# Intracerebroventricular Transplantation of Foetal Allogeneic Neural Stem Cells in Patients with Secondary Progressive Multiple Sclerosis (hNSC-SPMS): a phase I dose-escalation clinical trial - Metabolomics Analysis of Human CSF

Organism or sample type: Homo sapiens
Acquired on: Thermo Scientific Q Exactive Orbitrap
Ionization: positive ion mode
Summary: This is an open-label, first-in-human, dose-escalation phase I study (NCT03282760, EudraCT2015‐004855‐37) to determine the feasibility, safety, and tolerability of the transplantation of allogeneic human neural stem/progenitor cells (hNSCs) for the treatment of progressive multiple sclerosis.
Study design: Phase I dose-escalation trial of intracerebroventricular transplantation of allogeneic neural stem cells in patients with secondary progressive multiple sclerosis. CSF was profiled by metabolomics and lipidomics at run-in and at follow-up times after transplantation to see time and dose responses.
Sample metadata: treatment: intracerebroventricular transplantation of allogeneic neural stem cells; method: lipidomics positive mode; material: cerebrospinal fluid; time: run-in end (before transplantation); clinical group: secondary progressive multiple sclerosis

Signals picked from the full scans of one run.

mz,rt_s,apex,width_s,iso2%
153.0032,94,3.0e5,8,-
288.0783,94,2.9e5,7,-
193.0500,94,2.9e5,6,-
177.1257,94,2.8e5,8,-
357.0497,94,2.7e5,17,-
303.0547,94,2.6e5,10,-
359.0625,94,2.6e5,10,-
253.9962,94,2.4e5,6,-
133.0132,94,2.4e5,7,-
208.0394,94,2.2e5,6,-
125.1004,94,2.1e5,10,-
134.6397,94,1.9e5,10,-
270.0676,94,1.8e5,8,-
235.1176,94,1.7e5,8,-
345.0669,94,1.5e5,10,-
345.1013,94,1.5e5,10,-
374.0789,94,1.5e5,10,-
255.1074,94,1.5e5,16,-
438.6147,94,1.4e5,8,-
324.9853,94,1.3e5,6,-
272.0476,94,1.3e5,6,-
339.0923,94,1.2e5,8,-
234.0066,94,1.1e5,6,-
178.4755,94,1.1e5,7,-
333.0848,94,1.1e5,7,-
329.0353,94,1.1e5,8,-
327.0562,94,1.0e5,10,-
206.0443,94,1.0e5,7,-
344.0877,94,9.6e4,12,-
526.3158,94,9.2e4,43,-
538.1980,94,9.1e4,10,-
401.1658,94,8.9e4,10,-
268.0339,94,8.4e4,8,-
247.0118,94,8.3e4,6,-
194.0702,94,8.3e4,12,-
273.0446,94,7.8e4,6,-
177.1019,94,7.8e4,8,-
254.1273,94,7.3e4,11,-
255.1249,94,5.9e4,11,-
187.1439,94,5.3e4,17,-
158.1174,94,4.3e4,68,-
287.0964,95,2.6e5,11,-
192.9795,95,2.6e5,8,-
265.0190,95,2.5e5,7,-
289.0758,95,2.2e5,8,-
308.0253,95,2.1e5,10,-
254.0139,95,1.7e5,7,-
268.0884,95,1.6e5,8,-
271.0654,95,1.4e5,7,-
176.9848,95,1.2e5,6,-
487.0790,95,1.2e5,12,-
290.0583,95,1.2e5,10,-
295.1752,95,1.1e5,11,-
265.2520,95,8.0e4,17,-
358.0485,95,7.8e4,20,-
434.0636,95,7.6e4,10,-
279.1476,95,6.6e4,31,-
345.0848,95,5.9e4,6,-
200.9964,95,5.7e4,63,-
139.9877,95,5.5e4,40,-
140.0017,96,2.2e5,98,-
397.2923,96,1.6e5,12,-
382.0436,96,1.5e5,11,-
433.0628,96,1.4e5,16,-
291.0377,96,8.6e4,8,-
291.0556,96,8.3e4,10,-
415.0715,96,7.7e4,10,-
358.3025,96,7.3e4,12,-
326.9652,96,6.9e4,11,-
201.0627,96,4.8e4,68,-
449.0784,98,3.1e5,6,-
413.0726,98,2.7e5,4,-
373.2942,98,2.6e5,13,-
435.0544,98,2.0e5,5,-
238.0781,98,1.9e5,4,-
239.0758,98,1.9e5,4,-
361.0069,98,1.9e5,7,-
473.0810,98,1.9e5,5,-
390.3205,98,1.4e5,13,-
411.2502,98,1.3e5,12,-
466.1038,98,1.3e5,7,-
248.9881,98,1.2e5,10,-
339.2888,98,1.1e5,13,-
419.0847,98,8.7e4,5,-
251.1632,98,7.9e4,5,-
352.3206,98,6.3e4,12,-
589.3266,99,1.4e5,5,-
471.0598,99,1.1e5,7,-
332.3308,99,1.1e5,15,-
448.1845,99,1.0e5,6,-
531.2730,99,9.8e4,6,-
143.0550,99,9.0e4,114,-
322.9894,99,6.8e4,10,-
308.1159,99,6.0e4,17,-
670.2186,99,5.1e4,11,-
441.2244,99,4.9e4,11,-
184.0453,99,4.8e4,11,-
195.1226,100,5.9e4,70,-
423.2138,101,5.3e4,11,-
416.2142,101,5.2e4,12,-
222.0048,101,4.2e4,9,-
387.3098,103,1.6e5,5,-
613.1454,103,1.0e5,6,-
186.9952,103,6.0e4,7,-
361.1017,103,5.4e4,9,-
218.1064,103,4.8e4,14,-
556.4412,103,4.4e4,6,-
305.1092,103,3.6e4,6,-
203.0874,103,3.3e4,5,-
635.1280,104,2.5e5,5,35
447.0996,104,1.7e5,7,-
583.1537,104,1.2e5,4,-
595.1361,104,1.2e5,7,-
651.1014,104,1.2e5,6,-
596.1358,104,8.4e4,5,-
344.9842,104,5.5e4,7,-
241.0357,104,5.2e4,7,-
542.1025,105,9.5e4,6,-
257.2663,105,8.2e4,16,-
263.1336,105,6.6e4,17,-
341.3049,105,6.5e4,10,-
218.0698,105,6.4e4,76,-
512.4149,105,5.5e4,9,-
299.2574,105,5.0e4,24,-
418.2217,105,5.0e4,9,-
206.0272,105,4.5e4,9,-
226.1091,105,3.8e4,5,-
201.0969,105,3.4e4,7,-
496.3394,106,1.9e5,7,-
539.1278,106,1.3e5,5,-
561.1092,106,1.3e5,5,-
468.3891,106,7.4e4,14,-
342.0708,106,5.7e4,12,-
211.1438,106,5.0e4,10,-
265.1677,106,4.6e4,10,-
522.1185,108,1.1e5,9,-
377.1956,109,7.5e4,16,-
167.1540,109,6.1e4,12,-
418.1242,110,2.4e5,10,-
207.0264,110,2.3e5,11,-
339.0387,110,1.4e5,10,-
329.0352,110,1.0e5,13,-
169.1697,110,8.3e4,38,-
303.0772,110,4.7e4,12,-
158.1172,110,4.6e4,9,-
522.3549,111,1.4e5,5,-
526.4314,111,8.1e4,15,-
419.2618,111,8.0e4,12,-
139.1227,111,5.8e4,15,-
614.4822,111,5.2e4,14,-
146.1537,111,5.0e4,15,-
285.2419,112,3.1e5,7,-
422.1334,112,2.4e5,7,-
632.1513,112,1.7e5,9,-
482.4038,112,1.1e5,12,-
212.0805,114,3.2e5,9,-
133.0133,114,2.6e5,12,-
371.2951,114,2.5e5,10,-
287.0965,114,2.3e5,13,-
370.8978,114,2.3e5,10,-
288.0789,114,2.2e5,10,-
385.2428,114,2.2e5,6,-
230.9980,114,1.7e5,12,-
248.9879,114,1.7e5,12,-
254.0138,114,1.6e5,7,-
267.9977,114,1.5e5,10,-
303.2526,114,1.5e5,10,-
253.9962,114,1.5e5,7,-
463.4045,114,1.4e5,11,-
286.0089,114,1.4e5,11,-
344.0869,114,1.2e5,6,-
336.3258,114,1.2e5,15,-
291.0379,114,1.2e5,6,-
271.0655,114,1.1e5,15,-
438.3786,114,1.1e5,16,-
272.0471,114,9.1e4,7,-
295.1751,114,8.5e4,7,-
580.1048,114,7.5e4,9,-
176.9847,114,7.0e4,5,-
146.1173,114,5.2e4,9,-
265.0889,115,3.2e5,10,-
303.0546,115,3.0e5,5,-
230.0005,115,2.7e5,12,-
265.0185,115,2.7e5,6,-
266.0866,115,2.5e5,12,-
252.1480,115,2.5e5,11,-
152.0235,115,2.4e5,7,-
230.9804,115,2.4e5,11,-
171.0137,115,2.3e5,11,-
308.0252,115,2.2e5,11,-
433.0837,115,2.2e5,9,-
192.9798,115,2.0e5,9,-
177.1254,115,2.0e5,7,-
153.0032,115,1.9e5,6,-
289.0760,115,1.8e5,12,-
252.0346,115,1.8e5,12,-
147.0623,115,1.8e5,13,-
253.0165,115,1.8e5,7,-
345.0672,115,1.7e5,13,-
324.9853,115,1.7e5,13,-
134.6394,115,1.6e5,7,-
153.0207,115,1.5e5,7,-
170.0340,115,1.4e5,11,-
208.0397,115,1.2e5,11,-
193.0162,115,1.2e5,6,-
415.0712,115,1.1e5,9,-
194.0298,115,1.1e5,7,-
270.0679,115,1.1e5,11,-
438.6154,115,1.1e5,7,-
178.4757,115,1.0e5,7,-
235.1176,115,9.3e4,7,-
221.0847,115,9.0e4,12,-
148.0649,115,8.9e4,21,-
194.0472,115,6.8e4,10,-
522.2040,116,2.1e5,5,-
239.0758,116,1.8e5,10,-
746.2191,116,1.8e5,6,-
159.0326,116,1.0e5,89,-
420.3310,116,9.4e4,14,-
173.1285,116,7.5e4,99,-
358.0498,116,6.2e4,7,-
709.1473,117,2.6e5,6,-
706.1898,117,2.1e5,5,-
725.1214,117,1.6e5,5,-
547.1176,119,3.1e5,7,-
391.0902,119,3.1e5,6,-
487.1655,119,2.9e5,5,-
561.0966,119,2.6e5,6,-
360.0268,119,2.5e5,10,-
523.0690,119,1.9e5,7,-
344.9764,119,1.7e5,5,-
361.0249,119,1.6e5,7,-
357.2998,119,9.0e4,9,-
352.3199,119,7.8e4,10,-
271.2263,119,6.8e4,18,-
491.1252,120,1.6e5,5,-
471.0596,120,1.5e5,9,-
354.2842,120,1.4e5,31,-
433.0470,120,1.3e5,5,-
444.3795,120,1.2e5,6,-
419.0846,120,1.1e5,7,-
589.3270,121,2.5e5,5,-
531.2743,121,1.3e5,7,-
595.1369,121,1.3e5,7,-
596.1357,121,9.5e4,6,-
419.2618,121,6.4e4,10,-
526.3167,121,5.9e4,10,-
171.1488,122,7.2e4,36,-
610.1820,122,4.5e4,10,-
655.1320,123,3.1e5,4,-
243.0708,123,2.9e5,13,-
496.4202,123,7.2e4,7,-
418.2219,123,5.9e4,6,-
563.0894,125,2.1e5,5,-
149.0230,125,1.9e5,20,-
310.3103,125,8.5e4,6,-
341.3054,125,7.2e4,10,-
218.0698,125,6.6e4,12,-
387.3098,126,2.4e5,6,-
168.1019,126,5.9e4,135,-
146.1537,126,4.8e4,7,-
354.3357,127,8.2e4,7,-
228.1592,127,6.7e4,11,-
158.0122,127,4.9e4,5,-
819.2361,128,1.9e5,7,-
478.3881,128,1.9e5,12,-
724.4077,128,1.9e5,7,-
779.2118,128,1.6e5,6,-
612.2163,128,1.5e5,10,-
408.1165,128,9.1e4,30,-
299.2571,128,6.5e4,7,-
270.0681,128,6.1e4,6,-
327.1471,128,5.6e4,7,-
553.8156,130,2.9e5,10,-
449.3363,130,2.0e5,14,-
619.1402,130,1.5e5,7,-
610.2382,130,1.5e5,9,-
207.0266,130,1.2e5,17,-
325.0212,130,1.1e5,6,-
221.0842,130,1.1e5,7,-
266.9886,130,1.0e5,12,-
301.0657,130,9.7e4,9,-
203.0873,130,8.6e4,16,-
327.0569,130,8.6e4,7,-
419.1228,130,7.4e4,11,-
223.1566,130,4.8e4,10,-
268.9955,131,1.5e5,7,-
299.0850,131,1.5e5,9,-
563.1650,131,1.4e5,9,-
574.1482,131,1.0e5,10,-
435.2566,131,8.1e4,9,-
655.1940,132,3.0e5,5,-
475.0020,132,2.8e5,9,-
371.3152,132,2.6e5,9,-
563.0750,132,2.6e5,5,-
413.2759,132,1.8e5,7,-
507.0657,132,1.4e5,7,-
491.0350,132,1.3e5,14,-
572.1489,132,8.9e4,9,-
283.2630,132,4.7e4,16,-
283.0392,133,5.3e4,12,-
685.1866,134,2.4e5,4,-
687.1865,134,1.5e5,4,-
730.2445,134,1.4e5,5,-
599.1128,134,7.4e4,5,-
261.1479,134,4.5e4,12,-
644.1886,136,1.3e5,9,-
238.0779,137,3.1e5,5,-
522.2042,137,2.3e5,5,-
239.0758,137,2.3e5,7,-
181.0709,137,2.1e5,7,-
545.0799,137,2.1e5,9,-
709.1451,137,1.8e5,5,-
444.3796,137,1.5e5,9,-
515.1029,137,1.4e5,7,-
374.0798,137,1.3e5,9,-
223.1180,137,1.2e5,6,-
163.0603,137,1.2e5,9,-
360.3235,137,1.2e5,5,-
297.1366,137,1.1e5,5,-
311.0974,137,1.1e5,7,-
489.0549,137,6.8e4,14,-
379.2818,137,4.8e4,7,-
228.1956,138,2.2e5,12,-
344.9763,139,2.5e5,6,-
491.1251,139,2.2e5,7,-
948.2347,139,2.2e5,6,-
382.0437,139,2.0e5,7,-
627.1610,139,1.9e5,9,-
419.0852,139,1.9e5,7,-
433.0651,139,1.4e5,11,-
526.1391,139,1.3e5,9,-
358.0487,139,5.9e4,5,-
731.1647,139,5.7e4,9,-
420.3309,139,4.1e4,14,-
522.1171,139,4.0e4,10,-
326.9651,141,3.0e5,6,-
695.0944,141,2.3e5,9,-
947.2338,141,2.1e5,6,-
567.1170,141,2.0e5,6,-
357.0499,141,1.9e5,12,-
475.1850,141,1.8e5,7,-
433.0478,141,1.4e5,6,-
324.9855,141,1.3e5,9,-
433.0832,141,1.2e5,11,-
361.0068,141,8.9e4,9,-
655.1025,141,8.5e4,11,-
363.2527,141,5.0e4,5,-
627.7618,142,1.7e5,10,-
415.3409,142,8.7e4,7,-
266.0691,142,7.1e4,5,-
341.0025,143,8.8e4,6,-
610.1813,143,6.5e4,11,-
345.0673,143,4.9e4,6,-
781.1859,144,1.8e5,6,-
684.2568,146,7.0e4,10,-
210.1060,146,4.2e4,29,-
310.3102,147,1.8e5,10,-
381.2973,147,1.2e5,6,-
341.3050,147,7.1e4,17,-
482.4052,147,3.9e4,144,-
416.2149,147,3.7e4,49,-
597.1143,148,1.2e5,26,-
620.1001,148,4.1e4,7,-
596.2230,149,3.1e5,6,30
523.1331,149,2.0e5,6,-
589.1209,149,1.5e5,5,-
507.1565,149,1.4e5,19,-
655.1676,149,9.6e4,5,-
583.2058,149,6.9e4,10,-
329.0069,149,5.3e4,26,-
187.1442,149,4.3e4,79,-
468.3895,149,4.2e4,10,-
412.0936,149,3.7e4,24,-
579.1049,151,3.1e5,8,-
673.1965,151,3.0e5,5,-
579.1957,151,1.4e5,6,-
581.1027,151,1.0e5,8,-
563.1644,151,8.0e4,6,-
506.1060,151,6.0e4,11,-
336.3259,151,5.6e4,13,-
651.1014,152,2.1e5,5,-
429.2399,152,1.9e5,11,-
491.0344,152,1.8e5,6,-
507.0661,152,1.7e5,6,-
436.3418,152,1.6e5,11,-
851.2505,152,1.5e5,5,-
447.3463,152,1.5e5,9,-
658.2044,152,1.4e5,5,-
891.2765,152,1.2e5,5,-
700.2511,152,1.1e5,8,-
251.1276,152,1.1e5,10,-
261.1482,152,1.0e5,8,-
695.1376,152,8.7e4,8,-
567.1233,152,8.6e4,6,-
492.4045,152,8.2e4,9,-
840.1551,152,8.1e4,13,-
639.1612,152,7.9e4,8,-
803.5416,152,6.9e4,6,-
454.2924,152,6.3e4,10,-
